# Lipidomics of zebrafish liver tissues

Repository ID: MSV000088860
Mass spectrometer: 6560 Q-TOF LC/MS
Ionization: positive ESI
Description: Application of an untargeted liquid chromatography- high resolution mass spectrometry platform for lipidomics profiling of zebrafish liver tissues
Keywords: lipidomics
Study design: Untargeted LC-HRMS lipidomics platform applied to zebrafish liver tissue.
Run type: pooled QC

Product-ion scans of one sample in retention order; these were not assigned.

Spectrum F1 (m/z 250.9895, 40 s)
[223.9766,999]
[223.1475,220]
[163.1081,116]
[232.9236,112]

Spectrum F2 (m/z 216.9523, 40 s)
[216.9489,999]
[98.9763,800]
[114.9164,378]
[172.9589,148]
[155.0698,110]
[99.9768,36]

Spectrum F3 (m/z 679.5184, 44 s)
[679.5094,999]
[269.0046,211]
[661.4993,130]
[452.3611,98]
[453.3419,87]
[348.9289,80]
[662.5013,77]
[335.2466,74]
[293.1497,68]
[383.2072,59]

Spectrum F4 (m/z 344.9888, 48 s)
[262.9811,999]
[104.9917,792]
[262.9244,388]
[180.9764,317]
[116.0660,216]
[263.9817,206]
[179.0691,139]
[262.9452,136]
[137.0543,132]
[186.9944,105]

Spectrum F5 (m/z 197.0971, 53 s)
[140.0730,999]
[112.0772,399]
[85.0670,162]
[124.0453,128]
[110.0433,92]
[139.0689,83]
[70.0477,79]
[69.0437,72]
[109.0380,59]
[197.0981,28]

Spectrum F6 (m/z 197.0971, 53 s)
[140.0732,999]
[197.0932,233]
[139.0712,174]
[70.0462,82]
[84.0619,38]
[135.0838,21]

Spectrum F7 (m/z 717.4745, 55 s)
[717.4671,999]
[541.9125,244]
[64.9791,222]
[89.0571,106]
[494.8918,46]

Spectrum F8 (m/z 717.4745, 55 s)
[717.4662,999]
[519.7807,157]
[245.1821,114]
[520.7349,83]
[394.1260,80]
[516.8465,61]

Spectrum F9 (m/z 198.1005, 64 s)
[140.0720,999]
[124.0444,123]
[112.0767,77]
[113.0635,71]
[156.8891,54]
[97.0669,49]

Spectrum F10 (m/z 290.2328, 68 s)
[85.0288,999]
[229.1436,210]
[127.1117,41]
[147.1198,37]

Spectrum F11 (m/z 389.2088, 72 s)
[98.9765,999]
[182.9979,655]
[179.1077,161]
[121.0313,92]
[328.1173,86]
[183.0681,69]
[327.1157,65]
[103.1340,42]
[285.1002,42]
[183.9979,26]

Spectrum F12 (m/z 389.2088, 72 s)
[327.1120,999]
[389.2049,488]
[182.9968,256]
[98.9754,180]
[267.0897,139]
[103.1322,77]
[182.9210,39]
[183.0708,39]
[147.1216,28]
[283.1257,21]

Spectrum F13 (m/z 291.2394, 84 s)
[291.2358,999]
[85.0285,896]
[229.1430,177]
[147.1205,48]
[127.1107,44]
[109.1024,34]
[86.0324,23]

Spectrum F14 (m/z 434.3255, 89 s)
[416.3058,999]
[227.1429,413]
[323.2691,395]
[150.1342,379]
[415.3043,328]
[225.1630,323]
[203.1750,314]
[341.2776,256]
[416.2076,243]
[139.1381,234]

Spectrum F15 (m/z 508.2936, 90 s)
[508.2896,999]
[489.2713,369]
[82.9780,91]
[203.0898,74]
[99.0803,56]
[310.8493,46]
[115.0721,42]
[425.2451,32]
[336.1785,21]

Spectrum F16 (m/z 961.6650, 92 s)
[492.3228,999]
[493.3258,112]
[491.3268,22]

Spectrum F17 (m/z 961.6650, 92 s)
[961.6509,999]
[492.3221,728]
[493.3237,80]
[909.0090,75]
[838.2147,48]
[931.5742,23]

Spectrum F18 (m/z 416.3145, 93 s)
[341.2766,999]
[416.3107,725]
[323.2653,307]
[180.0699,198]
[209.1299,180]
[121.0967,166]
[134.1112,165]
[185.0973,145]
[340.2775,117]
[313.2485,103]

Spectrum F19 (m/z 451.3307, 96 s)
[416.3097,999]
[415.3035,392]
[341.2772,328]
[434.3202,273]
[340.2718,91]
[323.2682,87]
[322.2616,80]
[227.1440,42]
[199.1473,34]
[228.1445,29]

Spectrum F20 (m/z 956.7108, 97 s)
[470.3421,999]
[452.3306,655]
[434.3187,644]
[939.6700,273]
[416.3097,176]
[471.3420,164]
[435.3242,121]
[940.6720,90]
[415.3012,62]
[908.8910,40]

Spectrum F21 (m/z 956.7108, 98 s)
[939.6725,999]
[470.3426,435]
[434.3178,182]
[452.3292,102]
[940.6759,100]
[956.6992,100]
[471.3408,77]
[416.3093,77]
[435.3177,27]
[488.3634,25]

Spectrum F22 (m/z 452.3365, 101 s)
[416.3088,999]
[341.2776,457]
[415.3047,445]
[434.3218,323]
[417.3138,168]
[323.2661,124]
[340.2715,113]
[322.2624,58]
[435.3217,32]
[231.2052,31]

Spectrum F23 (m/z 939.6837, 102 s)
[434.3246,999]
[416.3079,606]
[470.3373,305]
[415.3024,287]
[108.0894,236]
[452.3282,144]
[820.0784,74]
[469.8511,33]

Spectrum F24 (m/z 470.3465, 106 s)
[209.1311,999]
[323.2671,821]
[416.3080,784]
[341.2747,774]
[231.2057,564]
[92.0602,526]
[76.0416,434]
[292.9841,401]
[340.2704,398]
[153.1565,389]

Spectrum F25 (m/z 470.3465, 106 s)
[416.3082,999]
[341.2767,386]
[415.3059,294]
[434.3181,197]
[417.3123,161]
[470.3423,144]
[453.3300,126]
[452.3285,120]
[164.1519,114]
[323.2683,105]

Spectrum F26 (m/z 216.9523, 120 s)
[98.9746,999]
[216.9510,720]
[176.9339,178]
[114.9191,74]
[175.0985,60]
[174.9423,58]
[171.1168,45]

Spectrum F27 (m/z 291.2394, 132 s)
[291.2351,999]
[85.0290,602]
[84.9827,123]
[190.0869,53]
[273.1508,47]

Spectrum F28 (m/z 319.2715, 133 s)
[85.0279,999]
[176.9344,157]
[319.2695,107]
[171.1156,93]
[257.1757,37]

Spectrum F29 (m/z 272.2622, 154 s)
[272.2582,999]
[123.0827,204]
[83.0854,34]

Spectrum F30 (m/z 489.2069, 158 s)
[472.2737,999]
[288.1669,896]
[415.1931,827]
[244.1428,409]
[230.0867,139]
